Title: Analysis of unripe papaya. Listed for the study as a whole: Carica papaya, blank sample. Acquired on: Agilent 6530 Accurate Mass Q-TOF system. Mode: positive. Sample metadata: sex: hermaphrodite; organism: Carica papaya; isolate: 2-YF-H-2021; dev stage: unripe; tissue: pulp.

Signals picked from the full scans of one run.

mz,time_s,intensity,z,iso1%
399.233,2245,1.4e3,-,-
712.599,2246,1.7e3,-,-
616.458,2246,1.3e3,-,-
452.355,2247,1.5e3,-,-
608.468,2249,2.5e3,1,42
723.514,2249,1.6e3,-,-
714.581,2251,1.5e3,1,39
765.526,2251,1.3e3,-,-
681.476,2252,1.4e3,-,-
698.578,2252,1.5e3,-,-
449.327,2252,1.5e3,-,-
621.267,2253,2.0e3,-,-
433.324,2253,1.9e3,-,-
670.555,2253,2.3e3,-,-
694.492,2254,3.7e3,1,47
656.515,2254,2.0e3,-,-
279.157,2254,2.3e3,-,-
564.445,2255,2.0e3,-,-
172.095,2255,2.0e3,-,-
433.331,2255,1.4e3,-,-
712.590,2256,1.4e3,-,-
660.485,2256,1.3e3,-,-
764.522,2256,3.5e3,1,46
572.434,2256,1.4e3,-,-
680.477,2257,2.7e3,1,57
723.516,2258,1.7e3,-,-
708.507,2259,1.8e3,-,-
572.426,2259,1.4e3,-,-
340.382,2259,3.1e3,-,-
239.129,2259,3.2e3,-,-
681.481,2260,1.5e3,-,-
623.449,2261,1.3e3,-,-
697.532,2261,1.3e3,-,-
656.514,2262,2.5e3,-,-
452.354,2262,1.4e3,-,-
670.555,2263,2.1e3,-,-
698.567,2263,1.6e3,-,-
179.069,2263,1.5e3,-,-
712.596,2263,1.7e3,-,-
572.432,2263,1.4e3,-,-
163.131,2265,2.5e3,-,-
765.526,2265,1.4e3,-,-
1195.812,2267,1.5e3,-,-
279.158,2267,2.3e3,-,-
656.522,2268,1.6e3,-,-
698.577,2268,1.8e3,-,-
684.567,2268,1.6e3,1,56
601.439,2268,2.1e3,2,80
723.523,2268,1.3e3,-,-
761.215,2268,1.3e3,-,-
671.557,2269,1.3e3,-,-
115.085,2270,2.5e3,-,-
449.329,2270,1.4e3,-,-
727.609,2270,1.4e3,-,-
163.130,2271,2.5e3,-,-
685.571,2271,1.3e3,-,-
759.218,2272,2.6e3,-,-
1194.809,2272,1.6e3,-,-
758.217,2273,3.3e3,-,-
392.286,2273,2.5e3,-,-
660.489,2273,1.3e3,-,-
155.151,2273,1.3e3,-,-
572.430,2273,1.9e3,-,-
172.097,2273,1.9e3,-,-
698.584,2273,1.6e3,-,-
579.424,2274,2.1e3,2,59
816.641,2274,1.4e3,-,-
312.359,2274,1.4e3,-,-
279.158,2276,2.1e3,-,-
740.631,2276,1.4e3,-,-
700.556,2276,1.4e3,-,-
366.371,2277,1.4e3,-,-
130.050,2278,1.7e3,-,-
433.328,2279,2.7e3,-,-
700.563,2279,1.5e3,-,-
557.912,2279,1.7e3,-,-
340.390,2280,2.9e3,1,26
558.404,2280,1.3e3,-,-
428.374,2280,1.3e3,-,-
359.313,2281,2.3e3,-,-
714.581,2281,1.8e3,-,-
489.395,2281,1.7e3,-,-
656.532,2281,1.3e3,-,-
557.410,2281,2.4e3,-,-
783.654,2281,1.5e3,-,-
427.310,2281,1.4e3,-,-
457.287,2281,1.3e3,-,-
742.621,2281,1.3e3,-,-
616.460,2282,1.6e3,-,-
279.157,2282,2.2e3,-,-
726.617,2282,2.2e3,-,-
684.569,2282,1.8e3,-,-
670.557,2282,2.4e3,-,-
172.096,2282,2.3e3,-,-
712.601,2282,2.3e3,-,-
364.254,2283,1.3e3,-,-
742.605,2283,1.3e3,-,-
761.580,2283,1.7e3,-,-
130.050,2284,1.7e3,-,-
572.429,2284,1.7e3,-,-
